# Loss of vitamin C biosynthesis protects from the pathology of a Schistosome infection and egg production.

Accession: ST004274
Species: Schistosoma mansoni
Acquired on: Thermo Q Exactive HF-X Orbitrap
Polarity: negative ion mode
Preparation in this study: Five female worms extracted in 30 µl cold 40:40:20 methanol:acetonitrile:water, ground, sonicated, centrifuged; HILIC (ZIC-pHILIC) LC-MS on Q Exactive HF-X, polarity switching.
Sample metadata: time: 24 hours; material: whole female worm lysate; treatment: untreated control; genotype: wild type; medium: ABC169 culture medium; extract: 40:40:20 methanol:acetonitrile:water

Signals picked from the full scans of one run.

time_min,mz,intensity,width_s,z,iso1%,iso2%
8.82,128.035,4.7e6,27,-,-,-
8.86,96.970,1.6e7,6,-,-,-
8.86,333.059,1.4e7,11,1,10,2
8.86,119.035,1.1e7,5,-,-,-
8.88,78.959,6.4e6,6,-,-,-
8.90,121.029,2.1e7,5,-,-,-
8.92,88.040,1.0e7,14,-,-,-
8.94,121.030,1.5e7,5,-,-,-
8.94,166.023,4.9e6,11,-,-,-
8.99,78.959,1.0e7,6,-,-,-
8.99,117.019,4.7e6,6,-,-,-
9.03,96.970,3.1e7,10,-,-,-
9.03,606.074,2.4e7,11,1,18,4
9.05,96.970,4.1e7,7,1,0,-
9.07,78.959,2.0e7,7,-,-,-
9.09,78.959,2.2e7,5,-,-,-
9.09,88.040,8.9e6,7,-,-,-
9.09,89.024,7.5e6,16,-,-,-
9.11,96.970,5.6e7,8,1,0,1
9.11,78.959,2.3e7,3,-,-,-
9.11,194.947,7.6e6,8,-,-,-
9.11,229.012,4.0e6,10,1,6,-
9.13,117.019,1.5e7,9,1,3,1
9.16,426.022,4.0e7,11,1,10,2
9.16,78.959,2.0e7,10,-,-,-
9.16,166.023,4.0e6,14,-,-,-
9.18,96.970,3.9e7,6,-,-,-
9.18,259.022,6.3e6,14,1,7,2
9.22,165.019,4.5e7,11,-,-,-
9.26,94.981,8.5e6,5,-,-,-
9.26,89.024,7.5e6,10,-,-,-
9.30,133.014,3.7e7,9,-,-,-
9.30,78.959,6.5e6,5,-,-,-
9.32,96.970,1.6e7,5,-,-,-
9.36,96.970,1.2e7,5,-,-,-
9.37,145.014,6.8e6,9,1,5,-
9.39,88.040,7.6e6,6,-,-,-
9.41,166.023,4.2e6,21,-,-,-
9.43,96.970,8.1e6,8,-,-,-
9.43,141.017,4.3e6,17,-,-,-
9.47,96.970,8.4e6,11,-,-,-
9.49,119.035,1.3e7,16,-,-,-
9.49,88.040,7.0e6,7,1,3,-
9.51,133.014,9.7e7,8,1,0,1
9.51,89.024,7.5e6,11,-,-,-
9.51,88.040,7.3e6,23,1,3,-
9.51,134.017,3.9e6,7,1,2,2
9.55,115.004,8.4e6,11,1,4,-
9.55,141.017,4.5e6,5,-,-,-
9.55,236.988,4.4e6,17,-,-,-
9.59,199.969,5.5e6,6,-,-,-
9.60,165.019,6.4e7,37,1,8,-
9.60,133.014,5.6e7,5,-,-,-
9.60,121.029,1.5e7,20,-,-,-
9.64,199.969,7.8e6,7,1,3,8
9.66,259.022,7.4e6,10,1,7,2
9.68,94.981,5.7e6,10,-,-,-
9.70,141.017,3.8e6,8,-,-,-
9.72,121.030,8.7e6,5,-,-,-
9.72,96.970,5.5e6,13,-,-,-
9.76,119.035,1.0e7,5,-,-,-
9.81,119.035,1.2e7,13,-,-,-
9.83,96.970,3.5e6,14,-,-,-
9.93,78.959,3.7e6,16,-,-,-
9.95,201.026,3.3e6,14,1,4,13
9.97,505.988,5.0e7,13,1,11,3
9.97,263.475,9.4e6,13,2,19,-
9.97,587.979,6.9e6,14,1,23,13
9.97,293.486,6.5e6,13,2,22,-
9.99,426.022,7.3e6,13,1,11,3
9.99,88.040,5.7e6,15,-,-,-
10.01,89.024,5.7e6,9,-,-,-
10.02,78.959,4.0e6,6,-,-,-
10.02,114.056,3.7e6,61,-,-,-
10.06,402.995,3.4e6,13,1,13,3
10.18,89.024,5.8e6,6,-,-,-
10.18,88.040,5.3e6,9,-,-,-
10.20,88.040,5.1e6,15,-,-,-
10.22,166.023,3.3e6,16,-,-,-
10.31,96.960,1.6e7,3,-,-,-
10.31,88.988,4.3e6,3,-,-,-
10.33,121.030,6.9e6,5,-,-,-
10.33,184.986,4.9e6,10,1,3,-
10.33,194.927,4.3e6,5,-,-,-
10.35,96.960,6.2e7,3,-,-,-
10.37,88.988,4.7e6,5,-,-,-
10.37,196.923,4.0e6,5,-,-,-
10.39,88.040,4.6e6,11,-,-,-
10.43,216.909,4.5e6,5,-,-,-
10.45,194.927,7.5e7,10,1,0,8
10.47,96.960,1.8e8,13,1,0,4
10.48,119.035,1.3e7,38,-,-,-
10.52,174.937,3.4e6,15,-,-,-
10.52,94.981,3.3e6,44,-,-,-
10.58,119.035,1.1e7,5,-,-,-
10.58,121.030,7.6e6,5,-,-,-
10.58,128.035,3.4e6,8,-,-,-
10.60,88.040,4.3e6,8,-,-,-
10.62,121.029,1.1e7,16,-,-,-
10.62,166.023,3.4e6,17,-,-,-
